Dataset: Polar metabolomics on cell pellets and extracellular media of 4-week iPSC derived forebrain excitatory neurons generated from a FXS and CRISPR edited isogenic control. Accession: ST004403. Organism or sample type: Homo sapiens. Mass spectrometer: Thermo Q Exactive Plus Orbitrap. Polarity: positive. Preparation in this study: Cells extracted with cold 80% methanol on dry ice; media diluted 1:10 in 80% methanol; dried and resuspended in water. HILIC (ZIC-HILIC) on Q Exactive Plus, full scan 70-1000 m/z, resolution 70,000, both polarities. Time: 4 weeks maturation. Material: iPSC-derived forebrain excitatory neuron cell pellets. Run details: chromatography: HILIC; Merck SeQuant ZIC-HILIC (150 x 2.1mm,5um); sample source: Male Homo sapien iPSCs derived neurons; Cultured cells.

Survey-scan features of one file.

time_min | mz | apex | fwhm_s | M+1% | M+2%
9.19 | 186.222 | 3.3e4 | 17 | - | -
9.21 | 185.990 | 5.8e5 | 12 | - | -
9.21 | 231.098 | 4.0e5 | 15 | - | -
9.21 | 241.986 | 1.9e5 | 9 | - | -
9.21 | 347.074 | 1.6e5 | 7 | - | -
9.21 | 156.083 | 1.5e5 | 26 | - | -
9.21 | 89.108 | 1.4e5 | 23 | - | -
9.21 | 348.991 | 1.3e5 | 9 | - | -
9.21 | 201.964 | 1.1e5 | 12 | - | -
9.21 | 245.015 | 9.3e4 | 9 | - | -
9.21 | 235.092 | 7.5e4 | 22 | - | -
9.21 | 175.119 | 7.0e4 | 16 | - | -
9.21 | 263.968 | 6.9e4 | 7 | - | -
9.21 | 156.991 | 6.9e4 | 35 | - | -
9.21 | 490.011 | 5.2e4 | 7 | - | -
9.21 | 99.067 | 5.2e4 | 12 | - | -
9.21 | 160.181 | 4.9e4 | 13 | - | -
9.21 | 209.154 | 4.0e4 | 22 | - | -
9.21 | 187.071 | 4.0e4 | 9 | - | -
9.21 | 83.050 | 3.6e4 | 16 | - | -
9.24 | 327.009 | 3.9e5 | 12 | - | -
9.24 | 205.035 | 2.9e5 | 16 | - | -
9.24 | 158.081 | 1.8e5 | 40 | - | -
9.24 | 468.029 | 1.5e5 | 10 | - | -
9.24 | 326.997 | 1.2e5 | 7 | - | -
9.24 | 262.151 | 1.1e5 | 10 | - | -
9.24 | 325.092 | 1.1e5 | 10 | - | -
9.24 | 509.985 | 6.0e4 | 7 | - | -
9.24 | 218.150 | 5.9e4 | 9 | - | -
9.24 | 342.983 | 5.5e4 | 7 | - | -
9.24 | 171.088 | 5.5e4 | 12 | - | -
9.24 | 186.197 | 5.1e4 | 41 | - | -
9.24 | 123.081 | 4.8e4 | 42 | - | -
9.24 | 347.167 | 4.3e4 | 6 | - | -
9.26 | 277.139 | 6.3e5 | 12 | 13 | -
9.26 | 115.089 | 1.9e5 | 17 | - | -
9.26 | 205.022 | 1.7e5 | 12 | - | -
9.26 | 156.072 | 1.6e5 | 13 | - | -
9.26 | 246.049 | 1.5e5 | 12 | - | -
9.26 | 446.033 | 1.5e5 | 7 | - | -
9.26 | 488.003 | 1.4e5 | 10 | - | -
9.26 | 249.045 | 1.3e5 | 13 | - | -
9.26 | 271.143 | 1.1e5 | 15 | - | -
9.26 | 346.041 | 1.0e5 | 9 | - | -
9.26 | 179.982 | 9.2e4 | 13 | - | -
9.26 | 111.069 | 7.9e4 | 9 | - | -
9.26 | 262.026 | 7.4e4 | 12 | - | -
9.26 | 228.171 | 6.8e4 | 94 | - | -
9.26 | 363.135 | 6.3e4 | 12 | - | -
9.26 | 292.114 | 5.6e4 | 10 | - | -
9.26 | 173.129 | 5.6e4 | 25 | - | -
9.26 | 241.031 | 5.5e4 | 10 | - | -
9.26 | 289.162 | 5.4e4 | 7 | - | -
9.26 | 137.046 | 5.4e4 | 12 | - | -
9.26 | 145.986 | 4.9e4 | 17 | - | -
9.26 | 108.056 | 4.7e4 | 30 | - | -
9.26 | 168.069 | 4.7e4 | 78 | - | -
9.26 | 127.061 | 4.2e4 | 26 | - | -
9.29 | 424.065 | 5.3e5 | 10 | - | -
9.29 | 343.012 | 4.0e5 | 12 | - | -
9.29 | 446.046 | 3.3e5 | 9 | - | -
9.29 | 220.004 | 2.9e5 | 13 | - | -
9.29 | 466.021 | 2.3e5 | 10 | - | -
9.29 | 364.994 | 2.2e5 | 12 | - | -
9.29 | 565.084 | 2.0e5 | 7 | - | -
9.29 | 120.966 | 1.7e5 | 20 | - | -
9.29 | 232.140 | 1.4e5 | 9 | - | -
9.29 | 161.993 | 7.2e4 | 16 | - | -
9.29 | 362.019 | 5.3e4 | 6 | - | -
9.29 | 257.153 | 5.2e4 | 9 | - | -
9.29 | 197.129 | 5.0e4 | 35 | - | -
9.29 | 89.060 | 4.7e4 | 13 | - | -
9.29 | 174.113 | 4.4e4 | 25 | - | -
9.29 | 730.048 | 4.1e4 | 6 | - | -
9.29 | 709.514 | 3.8e4 | 22 | - | -
9.31 | 589.029 | 8.2e4 | 7 | - | -
9.31 | 302.999 | 7.8e4 | 7 | - | -
9.31 | 123.067 | 7.2e4 | 142 | - | -
9.31 | 544.011 | 6.2e4 | 6 | - | -
9.31 | 292.142 | 6.1e4 | 23 | - | -
9.31 | 133.076 | 5.0e4 | 56 | - | -
9.33 | 402.991 | 7.2e4 | 9 | - | -
9.33 | 204.087 | 5.1e4 | 27 | - | -
9.33 | 245.113 | 4.9e4 | 14 | - | -
9.33 | 188.129 | 4.1e4 | 9 | - | -
9.36 | 444.961 | 1.5e5 | 9 | - | -
9.36 | 268.103 | 1.4e5 | 16 | - | -
9.36 | 545.987 | 1.3e5 | 7 | - | -
9.36 | 221.077 | 6.8e4 | 9 | - | -
9.36 | 500.968 | 6.2e4 | 7 | - | -
9.36 | 215.094 | 4.7e4 | 16 | - | -
9.38 | 299.970 | 3.2e5 | 12 | - | -
9.38 | 422.978 | 2.2e5 | 10 | - | -
9.38 | 321.952 | 1.3e5 | 9 | - | -
9.38 | 283.967 | 1.1e5 | 13 | - | -
9.38 | 423.900 | 5.3e4 | 16 | - | -
9.38 | 461.884 | 5.0e4 | 13 | - | -
9.38 | 168.102 | 4.7e4 | 12 | - | -
9.38 | 113.060 | 4.5e4 | 23 | - | -
9.38 | 345.087 | 4.1e4 | 19 | - | -
9.38 | 205.086 | 3.8e4 | 22 | - | -
9.41 | 401.918 | 1.8e5 | 19 | - | -
9.41 | 502.945 | 1.7e5 | 10 | - | -
9.41 | 524.927 | 9.2e4 | 12 | - | -
9.41 | 105.074 | 4.8e4 | 17 | - | -
9.41 | 223.169 | 4.7e4 | 55 | - | -
9.41 | 215.103 | 4.5e4 | 9 | - | -
9.41 | 188.092 | 3.8e4 | 13 | - | -
9.41 | 232.170 | 3.1e4 | 25 | - | -
9.43 | 379.936 | 3.2e5 | 12 | - | -
9.43 | 400.976 | 9.9e4 | 14 | - | -
9.43 | 439.903 | 8.2e4 | 14 | - | -
9.43 | 98.985 | 5.8e4 | 26 | - | -
9.43 | 200.237 | 3.7e4 | 20 | - | -
9.45 | 459.903 | 3.1e5 | 10 | - | -
9.45 | 335.074 | 2.2e5 | 12 | - | -
9.45 | 481.885 | 1.9e5 | 12 | - | -
9.45 | 457.926 | 9.0e4 | 16 | - | -
9.45 | 519.869 | 5.6e4 | 9 | - | -
9.45 | 290.269 | 5.2e4 | 20 | - | -
9.45 | 215.158 | 4.4e4 | 28 | - | -
9.45 | 189.123 | 4.4e4 | 12 | - | -
9.48 | 96.081 | 7.6e5 | 124 | - | -
9.48 | 338.076 | 1.6e5 | 12 | - | -
9.48 | 293.098 | 7.6e4 | 25 | - | -
9.48 | 503.867 | 5.0e4 | 6 | - | -
9.48 | 184.133 | 4.5e4 | 28 | - | -
9.48 | 239.069 | 4.1e4 | 10 | - | -
9.48 | 194.154 | 3.1e4 | 13 | - | -
9.50 | 104.071 | 7.0e5 | 77 | - | -
9.50 | 308.091 | 4.3e5 | 29 | 10 | -
9.50 | 336.894 | 2.9e5 | 14 | - | -
9.50 | 416.860 | 2.8e5 | 12 | - | -
9.50 | 438.842 | 1.9e5 | 17 | - | -
9.50 | 414.884 | 1.8e5 | 22 | - | -
9.50 | 461.918 | 8.0e4 | 14 | - | -
9.50 | 460.824 | 6.4e4 | 20 | - | -
9.50 | 140.011 | 4.9e4 | 13 | - | -
9.50 | 290.146 | 4.6e4 | 9 | - | -
9.50 | 164.128 | 3.6e4 | 17 | - | -
9.50 | 200.165 | 3.4e4 | 16 | - | -
9.53 | 276.155 | 1.6e5 | 13 | - | -
9.53 | 209.059 | 9.0e4 | 20 | - | -
9.53 | 396.861 | 7.9e4 | 19 | - | -
9.53 | 181.097 | 6.0e4 | 171 | - | -
9.53 | 430.862 | 5.6e4 | 22 | - | -
9.53 | 127.123 | 3.9e4 | 12 | - | -
9.53 | 167.118 | 3.3e4 | 16 | - | -
9.55 | 88.022 | 3.1e5 | 22 | - | -
9.55 | 134.027 | 1.8e5 | 14 | - | -
9.55 | 418.843 | 6.7e4 | 23 | - | -
9.55 | 285.093 | 4.7e4 | 9 | - | -
9.58 | 319.072 | 2.5e5 | 12 | - | -
9.58 | 320.021 | 1.9e5 | 16 | - | -
9.58 | 267.065 | 1.3e5 | 14 | - | -
9.58 | 278.994 | 1.1e5 | 16 | - | -
9.58 | 160.181 | 3.9e4 | 12 | - | -
9.60 | 144.982 | 7.5e5 | 7 | - | -
9.60 | 245.057 | 4.4e5 | 14 | - | -
9.60 | 172.144 | 3.5e5 | 19 | - | -
9.60 | 131.082 | 1.1e5 | 23 | - | -
9.60 | 569.219 | 9.9e4 | 12 | - | -
9.60 | 322.016 | 8.0e4 | 14 | - | -
9.60 | 104.103 | 7.6e4 | 22 | - | -
9.60 | 72.045 | 7.2e4 | 166 | - | -
9.60 | 212.106 | 5.8e4 | 20 | - | -
9.60 | 498.809 | 5.7e4 | 13 | - | -
9.60 | 133.061 | 5.7e4 | 25 | - | -
9.60 | 132.056 | 5.3e4 | 83 | - | -
9.60 | 198.088 | 5.1e4 | 14 | - | -
9.60 | 173.092 | 4.5e4 | 7 | - | -
9.60 | 137.107 | 4.5e4 | 42 | - | -
9.60 | 254.175 | 4.3e4 | 59 | - | -
9.60 | 263.146 | 4.0e4 | 10 | - | -
9.60 | 309.973 | 3.4e4 | 7 | - | -
9.62 | 357.934 | 2.0e5 | 41 | - | -
9.62 | 358.876 | 1.5e5 | 23 | - | -
9.62 | 389.132 | 8.8e4 | 13 | - | -
9.62 | 436.866 | 8.0e4 | 38 | - | -
9.62 | 456.840 | 7.5e4 | 25 | - | -
9.62 | 376.971 | 6.8e4 | 16 | - | -
9.62 | 191.180 | 6.4e4 | 54 | - | -
9.62 | 373.911 | 6.3e4 | 42 | - | -
9.62 | 188.129 | 5.2e4 | 80 | - | -
9.62 | 398.994 | 5.1e4 | 9 | - | -
9.62 | 383.217 | 5.0e4 | 68 | - | -
9.62 | 398.953 | 4.0e4 | 10 | - | -
9.62 | 160.043 | 4.0e4 | 9 | - | -
9.65 | 111.056 | 5.8e5 | 203 | - | -
9.65 | 447.068 | 4.0e5 | 12 | 17 | -
9.65 | 324.059 | 3.1e5 | 12 | - | -
9.65 | 346.041 | 8.7e4 | 12 | - | -
9.65 | 179.093 | 6.7e4 | 115 | - | -
9.65 | 216.123 | 4.1e4 | 28 | - | -
9.65 | 195.113 | 3.7e4 | 14 | - | -
9.67 | 380.858 | 1.6e5 | 38 | - | -
9.67 | 105.104 | 1.2e5 | 16 | - | -
9.67 | 278.910 | 9.5e4 | 65 | - | -
9.67 | 206.104 | 9.0e4 | 85 | - | -
9.67 | 219.005 | 8.9e4 | 12 | - | -
9.67 | 256.928 | 7.9e4 | 20 | - | -
9.67 | 313.029 | 5.6e4 | 9 | - | -
9.67 | 316.894 | 5.1e4 | 23 | - | -
9.67 | 168.113 | 5.0e4 | 110 | - | -
9.67 | 368.064 | 4.7e4 | 10 | - | -
9.67 | 240.142 | 4.2e4 | 7 | - | -
9.70 | 74.061 | 6.4e5 | 16 | - | -
9.70 | 262.139 | 4.7e4 | 16 | - | -
9.70 | 215.103 | 4.2e4 | 16 | - | -
9.70 | 200.128 | 3.9e4 | 23 | - | -
9.70 | 142.050 | 3.1e4 | 10 | - | -
9.72 | 461.188 | 7.5e4 | 17 | - | -
9.72 | 243.074 | 7.2e4 | 12 | - | -
9.72 | 205.082 | 7.0e4 | 14 | - | -
9.74 | 355.971 | 5.9e4 | 12 | - | -
9.74 | 275.935 | 5.0e4 | 67 | - | -
9.74 | 429.279 | 4.6e4 | 20 | - | -
9.74 | 186.149 | 4.4e4 | 13 | - | -
9.74 | 188.107 | 3.7e4 | 19 | - | -
9.77 | 220.009 | 5.5e5 | 12 | - | -
9.77 | 181.001 | 8.2e4 | 10 | - | -
9.77 | 339.968 | 6.0e4 | 9 | - | -
9.77 | 175.098 | 5.2e4 | 17 | - | -
9.77 | 221.074 | 4.1e4 | 16 | - | -
9.77 | 214.217 | 3.1e4 | 13 | - | -
9.79 | 223.119 | 4.7e5 | 443 | - | -
9.79 | 186.016 | 2.8e5 | 15 | - | -
9.79 | 388.181 | 1.2e5 | 38 | - | -
9.79 | 562.155 | 9.4e4 | 12 | - | -
9.79 | 212.085 | 7.2e4 | 103 | - | -
9.79 | 115.089 | 5.6e4 | 25 | - | -
9.79 | 183.113 | 4.9e4 | 62 | - | -
9.79 | 326.280 | 4.9e4 | 16 | - | -
9.79 | 173.129 | 4.4e4 | 46 | - | -
9.79 | 199.025 | 4.4e4 | 6 | - | -
9.79 | 709.515 | 3.6e4 | 15 | - | -
9.82 | 529.971 | 3.6e5 | 16 | 27 | 24
9.82 | 570.999 | 3.6e5 | 17 | 31 | 19
9.82 | 224.112 | 2.2e5 | 150 | - | -
9.82 | 627.949 | 1.8e5 | 16 | - | -
9.82 | 553.061 | 1.1e5 | 15 | - | -
9.82 | 140.038 | 1.1e5 | 57 | - | -
9.82 | 207.998 | 9.0e4 | 15 | - | -
9.82 | 567.970 | 8.3e4 | 15 | - | -
9.82 | 276.005 | 6.6e4 | 10 | - | -
9.82 | 87.100 | 6.2e4 | 95 | - | -
9.82 | 272.186 | 4.4e4 | 12 | - | -
9.84 | 88.040 | 1.0e5 | 19 | - | -
9.84 | 725.926 | 1.0e5 | 20 | - | -
9.84 | 163.098 | 8.6e4 | 96 | - | -
9.84 | 106.053 | 7.3e4 | 81 | - | -
9.84 | 257.153 | 5.7e4 | 38 | - | -
9.84 | 178.036 | 5.3e4 | 52 | - | -
9.84 | 88.096 | 4.6e4 | 22 | - | -
9.84 | 297.242 | 4.3e4 | 20 | - | -
9.86 | 405.009 | 1.4e5 | 12 | - | -
9.86 | 545.959 | 5.4e4 | 17 | - | -
9.86 | 111.044 | 4.7e4 | 52 | - | -
9.86 | 309.227 | 4.7e4 | 49 | - | -
9.86 | 584.088 | 4.5e4 | 6 | - | -
9.86 | 192.175 | 4.3e4 | 55 | - | -
9.86 | 184.097 | 3.3e4 | 10 | - | -
9.86 | 150.027 | 3.3e4 | 12 | - | -
9.89 | 191.066 | 1.3e5 | 13 | - | -
9.89 | 628.951 | 5.3e4 | 15 | - | -
9.89 | 174.113 | 5.2e4 | 102 | - | -
9.89 | 286.958 | 4.9e4 | 15 | - | -
9.89 | 232.170 | 4.6e4 | 29 | - | -
9.89 | 546.999 | 4.4e4 | 16 | - | -
9.89 | 168.123 | 3.8e4 | 15 | - | -
9.91 | 529.986 | 3.2e5 | 19 | - | -
9.91 | 747.907 | 6.8e4 | 20 | - | -
9.91 | 286.311 | 5.9e4 | 173 | - | -
9.91 | 166.123 | 4.7e4 | 39 | - | -
9.94 | 291.130 | 3.0e5 | 12 | - | -
9.94 | 364.065 | 1.1e5 | 12 | - | -
9.94 | 366.097 | 8.6e4 | 10 | - | -
9.94 | 364.171 | 7.6e4 | 9 | - | -
9.94 | 551.968 | 7.3e4 | 19 | - | -
9.94 | 292.142 | 5.9e4 | 54 | - | -
9.94 | 731.272 | 5.4e4 | 10 | - | -
9.94 | 589.951 | 5.4e4 | 17 | - | -
9.94 | 113.060 | 4.8e4 | 143 | - | -
9.94 | 88.079 | 4.3e4 | 7 | - | -
9.96 | 300.984 | 1.5e5 | 74 | - | -
9.96 | 139.098 | 1.1e5 | 29 | - | -
9.96 | 551.952 | 5.2e4 | 17 | - | -
9.96 | 649.931 | 4.6e4 | 13 | - | -
9.96 | 209.033 | 4.4e4 | 32 | - | -
9.96 | 266.109 | 4.2e4 | 23 | - | -
9.99 | 144.048 | 6.0e5 | 31 | - | -
9.99 | 205.155 | 4.6e5 | 17 | 14 | -
9.99 | 319.114 | 9.1e4 | 13 | - | -
9.99 | 269.169 | 6.1e4 | 23 | - | -
9.99 | 156.991 | 5.3e4 | 57 | - | -
9.99 | 165.071 | 4.5e4 | 26 | - | -
9.99 | 402.840 | 4.5e4 | 13 | - | -
9.99 | 114.105 | 3.2e4 | 13 | - | -
10.01 | 74.061 | 6.0e5 | 12 | - | -
10.01 | 261.037 | 6.3e4 | 12 | - | -
10.01 | 83.050 | 4.2e4 | 15 | - | -
10.01 | 168.066 | 3.9e4 | 25 | - | -
10.03 | 164.107 | 4.2e4 | 19 | - | -
10.03 | 170.129 | 3.9e4 | 10 | - | -
10.06 | 458.848 | 5.4e4 | 42 | - | -
10.06 | 172.112 | 4.5e4 | 23 | - | -
10.06 | 399.890 | 4.4e4 | 44 | - | -
10.06 | 279.102 | 4.4e4 | 13 | - | -
10.06 | 283.019 | 3.9e4 | 6 | - | -
10.08 | 144.982 | 7.5e5 | 80 | - | -
10.08 | 414.162 | 7.6e4 | 10 | - | -
10.08 | 744.082 | 6.3e4 | 13 | - | -
10.08 | 232.118 | 3.8e4 | 39 | - | -
10.08 | 150.103 | 3.3e4 | 15 | - | -
10.11 | 326.280 | 5.1e4 | 44 | - | -
10.11 | 209.165 | 3.8e4 | 35 | - | -
10.11 | 182.081 | 3.7e4 | 9 | - | -
10.11 | 203.184 | 3.4e4 | 13 | - | -
10.13 | 427.095 | 5.6e5 | 12 | 17 | -
10.13 | 449.078 | 1.4e5 | 12 | - | -
10.13 | 241.082 | 8.7e4 | 12 | - | -
10.13 | 453.084 | 7.1e4 | 10 | - | -
10.13 | 194.154 | 5.2e4 | 16 | - | -
10.13 | 152.107 | 5.1e4 | 153 | - | -
10.13 | 133.101 | 3.3e4 | 39 | - | -
10.13 | 115.076 | 3.3e4 | 13 | - | -
10.16 | 130.050 | 7.1e5 | 13 | 6 | -
10.16 | 84.045 | 5.5e5 | 16 | - | -
10.16 | 287.088 | 2.9e5 | 10 | - | -
10.16 | 631.171 | 2.5e5 | 9 | 22 | -
10.16 | 431.103 | 2.2e5 | 15 | - | -
10.16 | 447.039 | 1.6e5 | 13 | - | -
10.16 | 158.045 | 1.2e5 | 13 | - | -
10.16 | 269.077 | 9.5e4 | 13 | - | -
10.16 | 408.161 | 6.2e4 | 10 | - | -
10.16 | 112.040 | 5.7e4 | 103 | - | -
10.16 | 245.077 | 5.6e4 | 7 | - | -
10.16 | 89.060 | 5.1e4 | 80 | - | -
10.16 | 250.094 | 4.2e4 | 10 | - | -
10.16 | 167.118 | 4.2e4 | 23 | - | -
10.16 | 425.044 | 3.8e4 | 9 | - | -
10.16 | 446.117 | 3.5e4 | 9 | - | -
10.16 | 184.070 | 3.1e4 | 15 | - | -
10.18 | 343.054 | 4.5e5 | 13 | 15 | -
10.18 | 349.062 | 1.9e5 | 12 | - | -
10.18 | 263.088 | 1.8e5 | 13 | - | -
10.18 | 164.082 | 7.1e4 | 28 | - | -
10.18 | 164.093 | 4.9e4 | 83 | - | -
10.18 | 149.096 | 3.4e4 | 26 | - | -
10.20 | 277.103 | 1.0e5 | 10 | - | -
10.20 | 316.961 | 5.8e4 | 71 | - | -
10.20 | 469.021 | 4.7e4 | 10 | - | -
10.20 | 159.157 | 4.3e4 | 26 | - | -
10.20 | 105.074 | 4.1e4 | 19 | - | -
10.20 | 404.203 | 4.0e4 | 7 | - | -
10.20 | 127.123 | 3.7e4 | 25 | - | -
10.20 | 365.207 | 3.6e4 | 19 | - | -
10.23 | 134.118 | 1.6e5 | 29 | - | -
10.23 | 164.107 | 4.4e4 | 13 | - | -
10.25 | 166.123 | 4.5e4 | 32 | - | -
10.25 | 135.117 | 4.3e4 | 70 | - | -
10.28 | 197.129 | 5.5e4 | 115 | - | -
10.28 | 197.092 | 3.4e4 | 7 | - | -
10.28 | 185.165 | 3.2e4 | 13 | - | -
10.30 | 379.916 | 1.1e5 | 44 | - | -
10.30 | 195.113 | 3.6e4 | 19 | - | -
10.32 | 336.140 | 1.4e5 | 10 | - | -
10.32 | 291.082 | 1.4e5 | 12 | - | -
10.32 | 313.064 | 9.2e4 | 12 | - | -
10.32 | 243.074 | 7.4e4 | 28 | - | -
10.32 | 262.140 | 6.4e4 | 10 | - | -
10.32 | 212.087 | 4.6e4 | 13 | - | -
10.32 | 115.051 | 4.5e4 | 91 | - | -
10.32 | 145.986 | 4.2e4 | 60 | - | -
10.32 | 123.081 | 3.7e4 | 25 | - | -
10.32 | 83.050 | 3.5e4 | 13 | - | -
10.35 | 86.097 | 6.1e5 | 100 | - | -
10.35 | 290.146 | 8.8e4 | 12 | - | -
10.35 | 281.939 | 7.5e4 | 39 | - | -
10.35 | 340.884 | 5.8e4 | 26 | - | -
10.35 | 439.883 | 4.8e4 | 6 | - | -
10.35 | 137.108 | 4.3e4 | 6 | - | -
10.35 | 359.916 | 4.2e4 | 22 | - | -
10.37 | 142.948 | 6.9e5 | 45 | - | -
10.37 | 262.907 | 2.7e5 | 44 | - | -
10.37 | 205.118 | 9.0e4 | 12 | - | -
10.37 | 484.277 | 8.3e4 | 10 | - | -
10.37 | 322.874 | 8.2e4 | 39 | - | -
10.37 | 322.966 | 8.2e4 | 25 | - | -
10.37 | 259.957 | 5.3e4 | 44 | - | -
10.37 | 284.889 | 4.3e4 | 20 | - | -
10.37 | 316.866 | 4.1e4 | 16 | - | -
10.37 | 200.237 | 4.1e4 | 39 | - | -
10.40 | 242.642 | 5.7e5 | 16 | 29 | -
10.40 | 300.892 | 1.6e5 | 41 | - | -
10.40 | 323.145 | 1.4e5 | 25 | - | -
10.40 | 158.922 | 8.0e4 | 47 | - | -
10.40 | 290.098 | 7.0e4 | 17 | - | -
10.40 | 244.033 | 6.8e4 | 166 | - | -
10.40 | 165.102 | 5.3e4 | 155 | - | -
